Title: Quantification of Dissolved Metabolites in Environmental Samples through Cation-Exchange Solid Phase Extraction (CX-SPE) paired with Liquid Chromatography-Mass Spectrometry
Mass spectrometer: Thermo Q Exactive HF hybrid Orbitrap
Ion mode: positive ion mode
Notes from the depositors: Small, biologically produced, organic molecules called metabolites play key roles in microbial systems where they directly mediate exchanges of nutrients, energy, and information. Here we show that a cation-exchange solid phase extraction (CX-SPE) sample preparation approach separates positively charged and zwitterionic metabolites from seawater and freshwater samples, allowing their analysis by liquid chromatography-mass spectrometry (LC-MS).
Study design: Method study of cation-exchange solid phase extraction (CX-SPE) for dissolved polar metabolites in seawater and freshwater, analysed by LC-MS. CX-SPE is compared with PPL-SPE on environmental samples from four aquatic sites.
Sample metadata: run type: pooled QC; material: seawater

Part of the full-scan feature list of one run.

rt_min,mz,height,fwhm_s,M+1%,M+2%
2.12,374.238,5.2e4,7,-,-
2.12,157.083,4.5e4,4,-,-
2.12,117.091,3.4e4,4,-,-
2.12,240.143,3.3e4,7,-,-
2.13,112.076,1.2e5,21,-,-
2.13,96.081,7.9e4,15,-,-
2.13,225.160,4.3e4,8,-,-
2.13,110.097,2.9e4,6,-,-
2.15,133.086,2.2e5,7,-,-
2.15,164.107,1.2e5,12,-,-
2.15,143.118,6.5e4,7,-,-
2.15,145.076,5.3e4,11,-,-
2.15,113.060,3.1e4,18,-,-
2.15,164.007,2.8e4,9,-,-
2.15,120.066,2.1e4,5,-,-
2.16,194.064,1.8e5,9,-,-
2.16,177.112,1.5e5,6,-,-
2.16,103.087,1.2e5,12,-,-
2.16,169.086,7.9e4,7,-,-
2.16,228.105,7.0e4,7,-,-
2.16,134.060,5.8e4,9,-,-
2.16,340.260,5.7e4,10,-,-
2.16,204.123,5.3e4,12,-,-
2.16,232.155,4.6e4,8,-,-
2.16,222.076,4.1e4,4,-,-
2.16,341.181,3.7e4,4,-,-
2.16,340.197,3.4e4,5,-,-
2.16,324.077,3.4e4,7,-,-
2.16,80.948,3.3e4,8,-,-
2.16,183.149,3.0e4,6,-,-
2.16,264.196,2.9e4,9,-,-
2.16,281.222,2.9e4,7,-,-
2.16,353.124,2.8e4,7,-,-
2.16,151.075,2.8e4,11,-,-
2.16,256.059,2.5e4,4,-,-
2.18,208.133,2.0e5,11,-,-
2.18,237.123,7.4e4,10,-,-
2.18,330.212,4.5e4,6,-,-
2.18,397.974,4.1e4,27,-,-
2.18,166.975,3.4e4,7,-,-
2.18,407.050,2.9e4,15,-,-
2.18,185.129,2.8e4,9,-,-
2.19,131.060,6.2e4,6,-,-
2.19,200.107,3.8e4,7,-,-
2.19,186.222,3.7e4,22,-,-
2.19,214.126,2.9e4,7,-,-
2.19,656.252,2.7e4,4,-,-
2.21,181.026,2.2e5,5,-,-
2.21,211.144,1.8e5,7,-,-
2.21,136.103,1.3e5,9,-,-
2.21,284.197,5.9e4,34,-,-
2.21,207.065,4.2e4,5,-,-
2.21,143.082,3.1e4,11,-,-
2.21,138.969,2.9e4,11,-,-
2.22,122.024,1.8e5,5,-,-
2.22,161.079,1.1e5,12,-,-
2.22,239.079,1.0e5,4,-,-
2.22,213.073,8.8e4,6,-,-
2.22,129.102,6.9e4,8,-,-
2.22,161.071,5.9e4,7,-,-
2.22,198.053,5.7e4,6,-,-
2.22,155.118,5.6e4,14,-,-
2.22,201.066,4.9e4,8,-,-
2.22,315.158,3.5e4,26,-,-
2.24,267.145,2.0e5,6,-,-
2.24,297.154,1.9e5,4,-,-
2.24,90.038,1.7e5,6,-,-
2.24,216.159,1.5e5,7,-,-
2.24,224.128,1.3e5,9,-,-
2.24,246.112,1.3e5,5,-,-
2.24,217.107,1.2e5,5,-,-
2.24,331.107,1.2e5,4,-,-
2.24,137.071,1.1e5,8,-,-
2.24,202.086,1.1e5,5,-,-
2.24,176.071,1.1e5,6,-,-
2.24,187.144,1.0e5,4,-,-
2.24,203.139,9.7e4,5,-,-
2.24,155.107,9.0e4,6,-,-
2.24,178.086,9.0e4,16,-,-
2.24,269.159,8.0e4,5,-,-
2.24,272.233,7.3e4,4,-,-
2.24,87.045,6.9e4,7,-,-
2.24,120.081,6.7e4,21,-,-
2.24,99.044,6.0e4,4,-,-
2.24,226.108,5.9e4,11,-,-
2.24,216.123,5.8e4,7,-,-
2.24,254.139,5.8e4,9,-,-
2.24,225.123,5.6e4,10,-,-
2.24,163.087,5.4e4,10,-,-
2.24,229.118,5.1e4,22,-,-
2.24,252.159,5.0e4,6,-,-
2.24,242.175,4.9e4,9,-,-
2.24,296.186,4.9e4,7,-,-
2.24,171.055,4.5e4,18,-,-
2.24,280.154,4.1e4,16,-,-
2.24,167.118,3.9e4,12,-,-
2.24,264.123,3.8e4,13,-,-
2.24,266.175,3.7e4,8,-,-
2.24,202.108,3.7e4,16,-,-
2.24,229.155,3.6e4,19,-,-
2.24,299.161,3.5e4,15,-,-
2.24,121.101,3.1e4,6,-,-
2.26,199.108,2.3e5,6,-,-
2.26,133.086,2.1e5,4,-,-
2.26,421.093,2.1e5,7,27,-
2.26,156.102,1.9e5,7,-,-
2.26,197.128,1.9e5,4,-,-
2.26,132.102,1.5e5,7,-,-
2.26,200.128,1.5e5,6,-,-
2.26,173.079,1.3e5,22,-,-
2.26,98.061,1.3e5,6,-,-
2.26,198.112,1.3e5,5,-,-
2.26,190.108,1.2e5,5,-,-
2.26,240.123,1.2e5,5,-,-
2.26,154.086,1.2e5,9,-,-
2.26,210.113,1.2e5,9,-,-
2.26,182.118,1.2e5,9,-,-
2.26,181.097,1.1e5,6,-,-
2.26,214.144,9.9e4,7,-,-
2.26,202.144,9.8e4,8,-,-
2.26,220.097,9.7e4,6,-,-
2.26,172.097,9.6e4,6,-,-
2.26,139.087,9.3e4,15,-,-
2.26,134.090,9.0e4,9,-,-
2.26,298.186,8.9e4,4,-,-
2.26,359.243,8.9e4,4,-,-
2.26,189.066,8.5e4,6,-,-
2.26,223.108,8.1e4,6,-,-
2.26,164.071,7.8e4,6,-,-
2.26,173.071,7.7e4,10,-,-
2.26,184.097,7.6e4,13,-,-
2.26,238.108,7.5e4,6,-,-
2.26,150.055,7.0e4,4,-,-
2.26,209.129,7.0e4,7,-,-
2.26,169.097,6.9e4,9,-,-
2.26,187.050,6.6e4,7,-,-
2.26,106.065,6.5e4,5,-,-
2.26,242.139,6.4e4,7,-,-
2.26,208.097,6.3e4,36,-,-
2.26,228.160,6.3e4,5,-,-
2.26,218.081,6.3e4,5,-,-
2.26,232.097,6.2e4,11,-,-
2.26,167.082,6.1e4,8,-,-
2.26,180.065,6.0e4,7,-,-
2.26,252.123,6.0e4,10,-,-
2.26,159.113,5.9e4,6,-,-
2.26,141.102,5.8e4,7,-,-
2.26,281.150,5.7e4,9,-,-
2.26,211.108,5.7e4,7,-,-
2.26,149.071,5.6e4,4,-,-
2.26,296.150,5.6e4,8,-,-
2.26,244.100,5.4e4,4,-,-
2.26,224.092,5.4e4,8,-,-
2.26,170.081,5.0e4,7,-,-
2.26,266.139,5.0e4,11,-,-
2.26,171.102,4.9e4,4,-,-
2.26,179.082,4.9e4,5,-,-
2.26,249.124,4.8e4,30,-,-
2.26,216.066,4.6e4,11,-,-
2.26,128.071,4.5e4,49,-,-
2.26,145.097,4.5e4,18,-,-
2.26,153.066,4.2e4,20,-,-
2.26,360.249,4.1e4,4,-,-
2.26,267.134,4.1e4,8,-,-
2.26,293.149,4.1e4,6,-,-
2.26,292.154,4.0e4,8,-,-
2.26,235.108,3.9e4,12,-,-
2.26,279.134,3.9e4,4,-,-
2.26,250.107,3.8e4,4,-,-
2.26,294.134,3.8e4,9,-,-
2.27,142.098,1.9e5,13,-,-
2.27,246.181,1.8e5,4,-,-
2.27,88.040,1.6e5,5,-,-
2.27,315.191,1.5e5,5,32,-
2.27,142.086,1.5e5,12,-,-
2.27,196.097,1.4e5,6,-,-
2.27,187.108,1.3e5,9,-,-
2.27,182.081,1.2e5,5,-,-
2.27,282.170,1.0e5,7,-,-
2.27,163.098,1.0e5,7,-,-
2.27,82.066,9.4e4,7,-,-
2.27,150.076,8.3e4,4,-,-
2.27,183.113,7.9e4,10,-,-
2.27,372.238,7.4e4,4,-,-
2.27,193.102,7.1e4,4,-,-
2.27,278.139,6.5e4,7,-,-
2.27,119.061,6.5e4,13,-,-
2.27,268.155,6.0e4,19,-,-
2.27,225.133,5.9e4,3,-,-
2.27,189.123,5.8e4,6,-,-
2.27,215.139,5.6e4,7,-,-
2.27,154.098,4.8e4,10,-,-
2.27,155.082,4.6e4,13,-,-
2.27,506.206,4.4e4,10,-,-
2.27,83.050,4.4e4,5,-,-
2.27,244.155,4.3e4,16,-,-
2.27,247.166,4.1e4,4,-,-
2.27,207.124,3.9e4,20,-,-
2.27,246.134,2.7e4,39,-,-
2.29,380.174,1.0e5,8,-,-
2.29,258.170,8.0e4,6,-,-
2.29,231.134,6.9e4,58,-,-
2.29,394.189,6.7e4,8,-,-
2.29,164.093,5.9e4,13,-,-
2.29,264.192,4.8e4,7,-,-
2.29,336.147,4.2e4,19,-,-
2.30,60.058,2.3e5,282,-,-
2.30,422.184,8.1e4,30,-,-
2.30,315.301,3.7e4,19,-,-
2.30,396.169,3.0e4,171,-,-
2.32,181.109,7.1e4,13,-,-
2.32,198.124,5.4e4,19,-,-
2.32,438.179,3.5e4,18,-,-
2.32,126.075,2.6e4,9,-,-
2.32,524.216,2.3e4,13,-,-
2.33,225.207,1.7e5,62,-,-
2.33,509.185,8.2e4,18,-,-
2.33,143.040,5.8e4,18,-,-
2.33,214.127,3.2e4,27,-,-
2.33,216.095,2.6e4,33,-,-
2.35,128.082,6.5e4,39,-,-
2.35,280.121,2.9e4,38,-,-
2.35,197.071,2.2e4,9,-,-
2.37,136.062,1.2e5,37,-,-
2.37,505.221,7.8e4,23,28,-
2.37,89.108,4.2e4,25,-,-
2.37,410.184,3.2e4,34,-,-
2.37,550.709,2.4e4,11,-,-
2.37,68.050,2.3e4,25,-,-
2.37,96.058,2.3e4,4,-,-
2.37,156.138,2.1e4,6,-,-
2.38,230.248,6.3e4,163,-,-
2.38,461.139,2.7e4,14,-,-
2.38,251.055,2.4e4,16,-,-
2.40,656.253,5.4e4,20,-,-
2.40,391.190,3.0e4,38,-,-
2.40,252.138,2.8e4,9,-,-
2.40,192.138,2.5e4,43,-,-
2.40,422.203,1.9e4,7,-,-
2.40,179.118,1.9e4,9,-,-
2.41,193.095,8.7e4,26,-,-
2.41,339.621,7.4e4,20,-,-
2.41,126.078,4.5e4,81,-,-
2.41,156.077,4.4e4,49,-,-
2.41,241.133,3.5e4,17,-,-
2.41,94.046,2.9e4,20,-,-
2.41,130.061,2.4e4,31,-,-
2.43,254.160,5.7e4,12,-,-
2.43,398.125,3.2e4,47,-,-
2.43,91.095,2.7e4,63,-,-
2.43,131.163,2.6e4,36,-,-
2.43,331.201,2.0e4,9,-,-
2.45,439.211,2.4e4,42,-,-
2.46,256.059,3.5e4,26,-,-
2.46,226.211,3.0e4,30,-,-
2.46,89.035,2.3e4,31,-,-
2.46,108.081,2.3e4,14,-,-
2.46,135.102,1.9e4,15,-,-
2.46,61.062,1.9e4,13,-,-
2.46,479.146,1.7e4,7,-,-
2.48,209.102,1.2e5,10,-,-
2.48,226.128,4.3e4,11,-,-
2.48,211.293,2.8e4,40,-,-
2.48,474.144,2.7e4,15,-,-
2.48,243.134,2.6e4,9,-,-
2.48,366.211,2.5e4,11,-,-
2.48,312.041,2.5e4,25,-,-
2.48,283.165,2.3e4,8,-,-
2.48,251.223,2.1e4,24,-,-
2.48,134.097,1.7e4,6,-,-
2.49,139.050,2.1e5,24,-,-
2.49,212.033,8.4e4,27,-,-
2.49,503.124,5.3e4,20,-,-
2.49,163.050,3.3e4,20,-,-
2.49,236.081,3.3e4,27,-,-
2.49,108.056,2.5e4,39,-,-
2.49,445.667,2.4e4,12,-,-
2.51,166.975,4.7e4,27,-,-
2.51,244.133,2.1e4,18,-,-
2.53,302.138,2.8e4,66,-,-
2.53,300.202,1.9e4,14,-,-
2.53,141.066,1.8e4,19,-,-
2.53,164.136,1.8e4,18,-,-
2.54,294.032,3.2e4,22,-,-
2.54,381.110,2.5e4,12,-,-
2.54,505.120,2.3e4,10,-,-
2.54,164.067,2.0e4,13,-,-
2.54,194.129,1.8e4,12,-,-
2.56,292.036,8.2e4,26,-,-
2.56,447.160,4.3e4,18,-,-
2.56,318.300,1.9e4,10,-,-
2.56,176.092,1.9e4,7,-,-
2.56,78.956,1.7e4,7,-,-
2.56,132.056,1.7e4,12,-,-
2.59,89.071,1.5e5,24,-,-
2.60,119.086,2.1e4,5,-,-
2.60,182.190,2.0e4,13,-,-
2.62,178.986,1.8e4,20,-,-
2.63,382.130,1.8e5,155,-,-
2.63,279.159,2.6e4,27,-,-
2.63,212.164,2.4e4,15,-,-
2.63,216.124,2.0e4,7,-,-
2.63,399.347,1.8e4,6,-,-
2.63,252.137,1.7e4,8,-,-
2.63,256.264,1.7e4,10,-,-
2.63,135.044,1.7e4,12,-,-
2.63,210.185,1.7e4,6,-,-
2.65,420.121,1.1e5,29,-,-
2.65,144.928,2.4e4,6,-,-
2.65,170.027,2.4e4,12,-,-
2.65,162.055,1.7e4,12,-,-
2.67,61.048,2.0e4,13,-,-
2.67,148.059,1.8e4,13,-,-
2.67,155.087,1.8e4,7,-,-
2.68,108.081,1.9e4,7,-,-
2.68,156.138,1.7e4,14,-,-
2.70,663.453,2.7e4,5,-,-
2.70,211.108,2.1e4,18,-,-
2.71,341.104,6.5e4,139,-,-
2.71,203.183,4.5e4,20,-,-
2.71,324.077,4.4e4,25,-,-
2.71,227.184,3.5e4,20,-,-
2.73,397.032,8.9e4,13,-,-
2.73,339.264,3.0e4,21,-,-
2.73,195.088,2.9e4,27,-,-
2.73,207.926,2.6e4,9,-,-
2.73,559.987,2.6e4,6,-,-
2.73,145.076,2.4e4,21,-,-
2.73,338.989,2.3e4,6,-,-
2.73,114.055,1.8e4,18,-,-
2.74,146.060,1.7e5,19,-,-
2.74,185.944,1.7e5,10,-,-
2.74,176.034,1.3e5,7,-,-
2.74,180.989,1.2e5,8,-,-
2.74,253.191,9.6e4,32,-,-
2.74,442.274,4.1e4,89,-,-
2.74,251.985,2.5e4,17,-,-
2.74,182.190,2.2e4,7,-,-
2.74,153.066,2.2e4,9,-,-
2.74,436.342,1.9e4,9,-,-
2.76,586.138,5.0e4,11,-,-
2.76,429.279,4.8e4,22,-,-
2.76,226.971,4.4e4,8,-,-
2.76,334.033,4.1e4,7,-,-
2.76,608.120,3.8e4,16,-,-
2.76,85.040,2.1e4,21,-,-
2.78,262.144,2.2e4,12,-,-
2.78,220.169,2.0e4,20,-,-
2.78,168.113,1.9e4,8,-,-
2.78,371.229,1.9e4,6,-,-
2.78,318.170,1.8e4,6,-,-
2.79,400.992,3.9e4,15,-,-
2.79,359.966,3.1e4,22,-,-
2.79,339.921,2.9e4,28,-,-
2.79,402.005,2.4e4,6,-,-
2.81,147.055,2.0e5,36,-,-
2.81,324.846,2.0e5,7,-,-
2.81,372.961,1.5e5,17,-,-
2.81,322.848,1.5e5,7,-,-
2.81,267.968,1.3e5,7,-,-
2.81,442.869,1.2e5,8,-,-
2.81,517.949,1.0e5,9,-,-
2.81,398.994,9.8e4,17,-,-
2.81,680.995,9.5e4,18,-,-
2.81,326.844,8.8e4,6,-,-
2.81,357.967,7.1e4,20,-,-
2.81,416.020,7.1e4,19,-,-
2.81,384.978,6.8e4,18,-,-
2.81,504.918,6.3e4,7,-,-
2.81,620.943,5.8e4,22,-,-
2.81,277.952,5.2e4,7,-,-
2.81,546.958,5.0e4,9,-,-
2.81,443.032,4.8e4,23,-,-
2.81,124.059,4.8e4,20,-,-
2.81,145.979,3.7e4,6,-,-
2.81,191.018,3.6e4,22,-,-
2.81,418.018,3.5e4,26,-,-
2.81,456.885,3.4e4,8,-,-
2.81,386.976,3.4e4,19,-,-
2.81,622.941,3.2e4,10,-,-
2.81,458.883,3.0e4,6,-,-
2.81,138.969,3.0e4,179,-,-
2.81,486.906,2.9e4,6,-,-
2.81,137.071,2.4e4,8,-,-
2.81,130.967,1.9e4,8,-,-
2.81,475.909,1.8e4,8,-,-
2.81,155.087,1.8e4,15,-,-
2.82,502.920,2.2e5,7,-,-
2.82,237.911,1.8e5,7,-,-
2.82,179.035,1.6e5,12,-,-
2.82,341.872,1.4e5,6,-,-
2.82,399.972,1.4e5,18,-,-
2.82,254.938,1.4e5,7,-,-
2.82,339.874,1.2e5,6,-,-
2.82,116.107,1.0e5,18,-,-
2.82,269.966,9.6e4,8,-,-
2.82,103.956,9.6e4,10,-,-
2.82,149.014,9.3e4,15,-,-
2.82,444.867,8.8e4,8,-,-
2.82,519.947,8.5e4,7,-,-
